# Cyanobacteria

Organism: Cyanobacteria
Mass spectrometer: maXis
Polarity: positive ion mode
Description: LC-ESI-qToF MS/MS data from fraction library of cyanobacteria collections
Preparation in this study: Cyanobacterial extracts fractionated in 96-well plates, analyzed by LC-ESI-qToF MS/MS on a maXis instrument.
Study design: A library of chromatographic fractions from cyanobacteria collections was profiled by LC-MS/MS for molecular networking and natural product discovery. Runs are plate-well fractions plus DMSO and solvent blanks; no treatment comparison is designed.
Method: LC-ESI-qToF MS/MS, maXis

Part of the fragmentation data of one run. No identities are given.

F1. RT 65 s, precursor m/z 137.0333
106.998 100
116.004 62
97.994 56
125.010 17
109.010 13
134.940 8
115.020 7
114.998 7
99.991 6
117.001 6
89.008 6
46.976 6
108.015 6
115.912 6

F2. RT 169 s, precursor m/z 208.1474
167.035 100
121.872 87
174.108 84
164.112 76
145.022 75
155.050 73
158.973 73
192.032 71
118.062 67
181.134 67
201.925 67
148.101 65
152.051 65
161.098 63

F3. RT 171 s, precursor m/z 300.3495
257.249 100
240.986 60
257.972 55
162.971 53
235.025 52
225.030 48
292.271 47
133.998 46
257.935 46
263.130 45
184.988 44
258.255 44
275.254 44
180.987 43

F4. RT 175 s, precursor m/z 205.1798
162.972 100
164.069 96
178.119 58
164.105 47
190.991 30
193.057 30
154.872 29
175.033 29
183.151 29
119.083 29
134.824 29
123.017 28
163.095 28
130.151 27

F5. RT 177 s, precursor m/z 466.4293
412.284 100
430.293 50
413.291 43
338.254 27
337.251 27
448.310 17
431.297 17
432.298 16
309.914 14
308.891 12
173.134 10
398.080 10
327.922 10
254.114 10

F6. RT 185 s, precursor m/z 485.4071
470.281 100
466.320 68
430.289 36
175.153 33
413.261 33
469.426 32
483.077 32
342.008 29
430.951 28
256.175 27
414.256 27
483.292 26
325.028 25
408.875 24

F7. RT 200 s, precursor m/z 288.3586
286.308 100
273.215 55
220.932 41
236.087 39
183.019 38
154.966 33
231.068 32
249.924 32
247.056 31
226.852 31
215.104 30
269.068 30
286.717 30
164.940 29

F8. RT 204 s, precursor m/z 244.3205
140.146 100
162.972 90
168.911 90
203.102 72
163.973 66
186.822 63
191.997 63
183.157 59
135.053 57
237.880 57
230.928 56
186.977 55
219.090 55
184.074 53

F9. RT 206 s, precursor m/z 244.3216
162.971 100
164.971 61
135.053 61
218.118 57
169.154 48
121.104 48
226.286 48
195.062 42
140.140 41
225.942 41
163.069 40
189.010 40
227.924 40
201.025 39

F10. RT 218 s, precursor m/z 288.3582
268.262 100
286.272 83
269.268 26
286.311 17
220.932 16
222.907 10
133.067 9
182.979 8
185.907 8
284.111 8
193.126 8
241.993 8
247.066 8
258.031 8

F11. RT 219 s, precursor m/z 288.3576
286.271 100
268.262 96
286.309 70
269.266 44
101.002 26
218.937 23
240.916 22
100.076 20
209.026 19
221.263 19
114.996 18
286.700 18
251.217 17
271.328 17

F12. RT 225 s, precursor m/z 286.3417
268.261 100
269.265 26
220.931 7
252.043 7
144.045 6
268.193 6
100.076 5
112.956 5
240.988 5
250.191 5
254.980 5
218.945 5
134.956 5
256.939 4

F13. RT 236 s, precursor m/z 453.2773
368.957 100
297.263 87
406.968 69
339.380 62
218.907 58
270.896 55
372.913 55
313.131 54
292.910 53
368.880 53
451.219 51
338.863 49
370.863 49
438.830 49

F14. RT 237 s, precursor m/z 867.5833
453.165 100
454.167 31
455.168 15
385.833 5
438.189 5
453.292 4
660.136 4
653.677 4
456.169 4
757.943 4
772.705 4
106.886 4
595.918 4
819.251 4

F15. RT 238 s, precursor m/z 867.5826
453.166 100
454.170 27
455.170 10
456.164 4
437.192 3

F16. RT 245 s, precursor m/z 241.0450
162.972 100
180.981 37
239.153 12
118.965 10
135.978 8
215.034 8
183.100 8
183.154 8
193.115 8
221.130 8
133.090 8
220.143 8
135.076 8
151.068 8

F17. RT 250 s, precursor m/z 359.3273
282.906 100
212.988 98
234.899 93
357.203 72
290.901 71
288.917 70
230.926 64
220.932 63
249.298 58
315.022 58
226.945 57
300.839 57
338.866 55
249.179 54

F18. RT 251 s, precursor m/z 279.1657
277.173 100
222.010 54
277.136 46
216.886 32
231.156 32
162.935 31
215.131 31
223.073 31
168.985 29
197.904 29
219.096 28
271.926 27
166.961 26
253.999 25

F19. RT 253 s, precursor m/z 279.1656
277.172 100
277.134 44
251.929 36
199.976 34
208.857 33
238.959 33
186.980 33
247.736 31
213.924 30
162.969 30
218.925 29
217.919 28
245.248 28
240.986 27

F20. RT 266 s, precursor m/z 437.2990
350.932 100
322.874 92
348.895 79
361.854 78
379.883 74
381.355 73
385.873 73
134.947 71
376.431 71
382.409 70
250.038 66
313.907 66
404.988 66
324.907 64

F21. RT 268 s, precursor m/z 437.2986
336.888 100
392.861 93
409.930 93
389.321 90
381.029 86
363.909 84
330.349 83
435.224 83
145.060 81
384.420 81
409.414 81
321.966 79
360.829 78
378.869 78

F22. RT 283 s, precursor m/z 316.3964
314.303 100
296.294 73
180.982 37
240.983 33
269.000 33
297.300 31
125.017 28
273.912 28
281.905 26
277.942 24
301.727 23
186.784 22
122.055 22
172.133 21

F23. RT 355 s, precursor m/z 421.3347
419.204 100
321.142 91
288.921 72
369.909 69
149.021 67
157.076 66
150.824 65
146.981 64
340.872 64
384.754 64
287.982 58
277.331 57
343.206 57
357.851 56

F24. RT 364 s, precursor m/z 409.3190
337.201 100
388.901 77
361.081 76
363.373 76
320.884 73
365.135 73
235.137 70
376.994 70
298.915 69
334.175 69
254.916 65
135.083 63
342.389 63
393.000 63

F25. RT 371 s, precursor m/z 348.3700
120.079 100
235.129 90
273.023 87
137.057 85
236.133 84
237.104 73
273.923 73
235.168 72
282.902 72
305.876 70
247.958 69
265.009 69
135.047 67
249.185 67

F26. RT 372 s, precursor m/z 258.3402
256.297 100
256.261 36
46.946 34
162.979 30
214.913 29
216.013 28
144.009 27
157.103 25
57.081 25
123.156 25
140.914 24
149.131 24
165.160 24
216.934 24

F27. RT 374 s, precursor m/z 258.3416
256.296 100
256.262 51
108.960 24
254.962 21
99.077 19
229.187 19
127.144 18
206.893 18
180.205 18
206.919 18
135.050 17
162.005 17
198.907 17
189.163 17

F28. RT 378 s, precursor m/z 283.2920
225.975 100
99.059 85
236.170 85
191.173 84
155.102 82
244.261 80
130.040 77
210.078 77
135.049 75
157.086 75
278.094 75
174.100 74
203.947 72
229.978 72

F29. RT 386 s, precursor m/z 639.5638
514.755 100
303.145 85
441.331 83
547.837 83
287.135 81
520.733 79
546.840 77
185.071 75
310.989 75
637.660 75
516.798 74
569.100 72
171.067 70
285.861 70

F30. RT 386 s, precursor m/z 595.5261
171.061 100
283.219 89
301.152 84
111.041 67
492.786 61
536.511 60
398.917 59
268.112 57
420.256 55
528.798 53
155.077 52
188.051 52
509.278 51
262.104 50

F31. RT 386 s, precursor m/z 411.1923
301.137 100
409.219 73
335.124 71
349.006 61
332.177 51
310.905 50
370.893 48
115.057 47
294.144 39
409.167 39
302.155 38
297.898 37
316.854 36
330.257 35

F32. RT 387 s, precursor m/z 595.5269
510.281 100
305.750 85
301.142 74
302.140 74
534.786 74
562.747 74
232.068 67
485.826 67
133.085 66
158.958 66
170.092 66
460.014 66
469.239 66
351.106 64

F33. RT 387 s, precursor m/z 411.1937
301.135 100
294.155 42
293.834 40
389.198 40
363.969 39
132.031 38
316.850 36
317.893 35
193.057 34
200.954 34
366.209 34
346.839 33
335.127 32
252.979 31

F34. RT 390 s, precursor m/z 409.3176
337.191 100
299.211 34
214.940 34
388.228 31
329.862 31
301.133 29
301.163 29
387.092 29
301.238 29
294.950 28
316.846 28
375.873 26
265.180 25
336.291 25

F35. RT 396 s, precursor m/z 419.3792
149.022 100
308.903 86
142.061 85
288.715 71
199.090 56
135.058 55
187.067 54
356.305 54
244.759 53
376.924 53
300.852 52
333.167 52
365.991 52
367.890 52

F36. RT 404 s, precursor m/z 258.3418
214.915 100
120.836 90
256.262 89
154.982 82
167.992 79
219.038 79
61.949 78
248.075 77
218.985 75
219.937 75
160.043 74
217.958 74
120.990 73
122.038 71

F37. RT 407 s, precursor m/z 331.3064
292.939 100
329.236 92
135.050 70
314.920 58
270.917 57
212.942 56
296.283 56
215.959 53
220.927 53
280.934 53
189.042 52
292.898 52
311.869 52
219.098 50

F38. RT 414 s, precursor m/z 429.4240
226.951 100
331.223 45
366.863 43
226.099 38
390.199 35
212.975 33
345.407 33
350.904 32
412.381 31
282.890 31
369.146 30
391.391 30
363.186 29
290.920 28

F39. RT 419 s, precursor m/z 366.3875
270.313 100
286.304 97
108.062 89
226.947 79
289.882 75
300.886 75
217.119 74
310.350 74
271.324 72
288.928 71
352.676 71
316.891 69
134.916 68
196.126 67

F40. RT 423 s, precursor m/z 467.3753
135.048 100
464.298 62
395.233 60
431.784 52
386.942 47
465.303 47
246.176 44
135.004 43
325.232 42
370.853 42
395.202 42
344.878 41
364.164 40
335.196 39

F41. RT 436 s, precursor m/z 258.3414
119.090 100
130.901 93
200.929 93
162.931 87
182.064 87
190.935 87
227.163 87
155.017 82
155.054 82
238.090 82
209.126 77
179.103 75
152.153 73
193.020 73

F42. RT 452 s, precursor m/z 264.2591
152.068 100
137.045 42
114.151 40
203.128 40
222.923 38
235.863 36
230.955 36
170.011 32
85.930 31
107.073 31
154.072 31
157.021 30
154.893 30
227.058 30

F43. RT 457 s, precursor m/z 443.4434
441.297 100
202.099 45
367.445 37
387.109 37
288.915 35
381.266 35
261.931 34
327.868 34
278.212 34
298.105 33
219.035 32
441.751 32
387.956 30
408.026 30

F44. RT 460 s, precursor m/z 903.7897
538.256 100
625.272 71
626.277 71
782.748 69
581.274 67
294.939 57
504.246 54
625.225 50
638.749 50
368.198 49
566.237 49
820.199 49
833.775 48
820.717 47

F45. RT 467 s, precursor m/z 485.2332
483.307 100
422.515 86
326.979 76
404.836 76
432.260 74
300.882 73
333.384 72
477.223 70
246.148 69
467.727 69
245.041 68
288.914 68
361.117 68
402.141 68

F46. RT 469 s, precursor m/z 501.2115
226.948 100
466.114 55
467.779 51
320.704 47
158.966 45
366.306 45
362.916 44
135.050 43
340.177 43
416.831 42
421.152 41
417.809 40
277.174 40
391.839 40

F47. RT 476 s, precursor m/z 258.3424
256.262 100
199.176 7
102.086 5
217.142 5
236.016 5
141.013 4
207.182 4
216.931 4
122.054 4
189.158 4
228.927 4
201.008 4
241.270 4
156.893 4

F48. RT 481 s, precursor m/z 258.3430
256.262 100
223.142 16
240.275 14
162.946 14
158.959 14
225.178 14
249.098 13
218.096 12
188.984 12
198.029 12
256.041 12
109.098 12
165.010 12
240.964 11

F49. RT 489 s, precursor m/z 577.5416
300.191 100
301.193 31
318.200 14
302.198 5
319.205 3
301.152 3

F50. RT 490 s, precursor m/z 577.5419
300.190 100
301.195 20
318.200 12
357.796 5
226.952 4
318.107 4
302.236 4
239.163 4
319.208 4
416.861 4
440.864 4
276.326 4
285.099 4
469.998 4

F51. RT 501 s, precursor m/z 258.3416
256.265 100
256.300 44
175.144 28
256.125 27
248.189 27
240.267 26
177.109 25
235.938 25
216.042 25
142.955 24
135.052 22
170.928 22
229.021 22
237.165 22

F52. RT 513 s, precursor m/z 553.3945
226.949 100
102.084 88
410.853 75
401.914 73
441.306 70
157.060 67
199.069 63
419.184 63
551.245 63
471.990 62
264.923 60
550.622 60
137.054 59
551.366 59

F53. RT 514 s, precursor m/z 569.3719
226.950 100
362.928 57
430.909 46
158.963 41
569.380 39
294.941 34
502.824 25
451.361 24
566.934 24
499.148 23
567.593 23
557.679 23
263.121 22
288.923 22

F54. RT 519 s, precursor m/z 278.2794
166.086 100
236.936 88
152.065 72
167.087 57
151.061 55
195.909 53
213.918 44
166.053 40
189.069 38
262.857 34
255.949 33
236.153 32
56.913 31
254.058 31

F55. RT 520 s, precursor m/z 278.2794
151.061 100
166.084 67
150.053 34
219.758 28
235.051 24
147.119 23
221.855 21
175.977 20
216.905 20
145.969 20
83.951 19
156.889 19
167.083 19
171.113 19

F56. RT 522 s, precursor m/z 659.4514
226.946 100
353.279 69
481.259 61
481.307 57
350.264 53
524.758 52
373.899 51
657.379 51
158.960 50
135.004 49
465.300 49
479.296 49
529.277 48
643.259 48

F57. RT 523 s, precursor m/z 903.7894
538.260 100
565.244 96
625.266 86
581.273 49
226.951 45
537.251 44
607.252 43
521.255 38
606.235 37
503.257 29
626.264 27
504.243 27
624.282 27
810.856 22

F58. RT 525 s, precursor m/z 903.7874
625.266 100
538.253 98
565.243 76
226.948 35
537.253 32
566.245 27
696.851 26
539.261 25
581.272 25
680.757 19
775.316 19
399.207 18
521.246 17
503.252 17

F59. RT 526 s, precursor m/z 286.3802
284.293 100
220.931 61
284.331 42
246.005 27
220.966 27
266.078 26
169.091 25
229.120 24
158.962 20
232.886 20
189.168 19
282.876 18
268.290 18
284.207 18

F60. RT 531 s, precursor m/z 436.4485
270.243 100
288.919 87
214.178 65
358.238 41
384.738 35
275.157 32
395.220 32
411.827 32
213.891 31
216.914 31
288.944 30
320.887 30
391.210 29
232.984 28

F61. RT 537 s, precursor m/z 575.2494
107.971 100
441.894 79
495.580 68
519.051 68
567.954 68
158.965 64
159.002 64
385.088 64
513.006 64
306.884 61
226.947 58
439.859 58
392.312 56
572.536 55

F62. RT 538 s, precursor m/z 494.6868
226.949 100
288.917 84
362.924 39
242.282 36
224.903 35
356.913 31
353.031 24
384.850 23
398.307 23
424.885 23
476.059 22
96.950 22
290.156 22
316.289 22

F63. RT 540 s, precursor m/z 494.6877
288.919 100
226.950 81
424.896 31
356.913 28
362.918 22
187.017 21
452.827 20
288.981 20
405.442 20
429.770 20
155.094 19
167.086 19
352.811 19
369.224 18

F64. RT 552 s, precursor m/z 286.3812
284.293 100
268.299 6
220.932 4

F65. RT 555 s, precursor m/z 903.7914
625.265 100
538.256 69
565.239 63
226.951 51
521.249 39
566.247 36
626.267 34
537.250 34
627.272 34
503.237 33
539.257 32
581.271 31
607.250 25
886.558 21

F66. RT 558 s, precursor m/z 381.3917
109.101 100
239.246 36
127.111 31
110.101 28
139.109 24
313.177 23
240.260 23
365.341 23
342.200 22
131.998 21
301.169 21
331.216 20
338.832 20
340.872 20

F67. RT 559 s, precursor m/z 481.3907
448.271 100
449.276 67
441.292 21
407.197 21
450.279 17
381.289 12
408.198 11
442.298 10
436.084 10
341.106 10
367.134 10
323.232 10
409.205 10
451.278 10

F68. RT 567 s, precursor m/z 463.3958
158.957 100
460.287 92
428.235 85
353.259 84
256.146 78
461.284 76
178.996 67
402.780 67
417.280 67
282.835 64
377.107 63
427.399 63
346.791 60
432.297 60

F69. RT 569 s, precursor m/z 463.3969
242.285 100
460.788 100
433.200 96
221.069 92
420.192 89
461.361 89
319.077 87
428.218 85
169.025 83
226.951 83
105.031 81
347.729 77
443.258 77
384.830 74

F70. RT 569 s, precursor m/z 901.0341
625.265 100
538.258 72
565.245 56
626.263 54
537.250 48
521.252 34
607.254 25
566.240 25
581.278 22
539.259 16
547.223 15
885.552 15
288.926 14
504.245 13

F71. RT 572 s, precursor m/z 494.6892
226.948 100
288.920 41
381.297 39
242.275 29
471.802 19
362.923 19
296.814 17
158.961 16
260.104 16
462.481 16
290.925 15
460.297 15
353.895 15
405.196 15

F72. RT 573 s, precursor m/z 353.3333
331.300 100
220.931 94
327.879 94
290.746 71
332.323 62
288.920 61
351.126 55
90.978 52
103.056 52
351.176 49
109.098 47
310.223 47
219.100 46
226.949 46

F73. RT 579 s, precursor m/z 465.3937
409.210 100
408.205 69
410.216 30
411.213 21
459.172 13
242.284 11
353.154 11
351.849 9
458.172 8
305.779 7
450.312 7
454.881 7
391.231 7
158.963 7

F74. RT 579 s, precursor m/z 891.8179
465.275 100
466.275 29
466.538 21
467.279 17
467.540 13
408.206 11
226.948 10
409.208 9
596.500 9
410.208 7
158.970 7
283.267 6
506.945 6
365.733 6

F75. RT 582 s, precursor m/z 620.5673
617.464 100
420.876 93
618.937 83
226.947 82
618.431 82
525.747 69
617.419 63
270.811 61
609.920 58
199.049 54
452.811 53
584.872 53
612.876 53
617.911 53

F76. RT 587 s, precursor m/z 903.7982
625.262 100
538.256 86
565.241 66
537.249 53
626.267 37
539.256 33
566.241 30
503.242 29
885.555 22
226.948 20
634.877 17
886.554 17
606.235 17
607.251 17

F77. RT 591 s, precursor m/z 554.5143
226.948 100
551.890 61
420.878 59
294.930 44
551.625 41
543.375 37
189.106 31
314.738 31
352.902 31
552.549 31
552.897 30
196.939 29
489.996 29
514.983 29

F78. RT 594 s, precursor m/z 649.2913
226.948 100
158.960 93
647.428 67
443.883 61
444.865 59
390.124 57
242.915 51
350.859 51
312.869 49
174.933 47
323.169 47
431.917 44
378.814 43
341.365 42

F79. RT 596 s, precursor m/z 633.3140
226.949 100
362.922 97
430.912 92
498.897 44
158.961 41
486.855 21
598.389 21
631.427 20
374.096 15
431.913 15
362.974 14
589.813 14
181.126 13
225.060 13

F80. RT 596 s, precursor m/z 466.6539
464.365 100
242.278 79
458.664 72
274.138 69
289.286 66
413.343 65
242.909 59
251.288 59
214.189 58
141.958 56
334.392 56
451.701 56
330.929 55
299.280 54

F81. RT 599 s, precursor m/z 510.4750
508.580 100
226.948 79
499.342 31
409.731 27
442.862 27
308.884 24
485.304 21
472.966 20
276.157 20
314.238 20
439.448 20
507.571 20
336.271 19
461.802 19

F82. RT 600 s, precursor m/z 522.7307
320.858 100
388.847 59
252.878 54
321.857 54
488.319 54
389.134 44
226.948 43
406.958 43
288.921 41
456.838 41
184.885 39
232.131 37
270.311 37
476.798 37

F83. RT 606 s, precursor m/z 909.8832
905.563 100
226.947 79
906.566 73
494.573 39
634.874 34
702.869 28
770.856 28
906.668 27
627.270 25
362.926 23
430.911 21
548.231 21
498.902 20
907.573 20

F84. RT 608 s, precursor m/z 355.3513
313.289 100
288.923 84
323.699 65
113.077 64
331.302 63
90.979 60
226.951 55
170.929 51
129.068 50
101.043 47
103.057 47
332.299 47
282.184 44
295.271 44

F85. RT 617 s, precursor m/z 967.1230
494.563 100
495.565 27
495.299 15
496.310 11
496.567 7
226.946 6
158.960 6
307.898 5
477.552 5
470.938 5
497.587 5
591.271 5
321.027 4
890.287 4

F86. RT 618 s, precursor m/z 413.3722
411.477 100
410.473 88
411.312 38
368.337 35
348.311 33
140.082 32
400.891 32
228.143 30
410.267 29

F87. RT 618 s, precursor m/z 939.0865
466.531 100
467.537 62
226.947 23
498.898 15
158.956 13
430.911 13
770.869 12
101.925 11
524.818 10
663.892 9
528.953 9
785.317 9
457.252 9
522.594 9

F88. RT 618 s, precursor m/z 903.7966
625.264 100
538.257 89
565.242 61
537.247 40
566.245 39
626.267 38
503.240 36
226.949 29
539.257 25
607.253 24
885.551 20
886.554 19
504.242 17
521.253 16

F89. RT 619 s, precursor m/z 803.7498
413.265 100
414.269 28
415.271 12
301.139 10
226.947 6
410.476 5
302.144 5
189.016 4

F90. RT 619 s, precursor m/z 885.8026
494.562 100
495.297 54
495.566 36
226.949 21
158.963 10
496.309 7
609.270 6
820.962 6
497.302 5
792.781 5
414.260 5
695.055 5
337.143 5
467.534 5

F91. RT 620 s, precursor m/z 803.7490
413.262 100
414.264 55
226.950 22
301.137 18
498.894 12
302.142 10
362.923 10
782.698 10
226.976 9
171.005 8
158.960 8
414.429 7
441.222 7
498.928 7
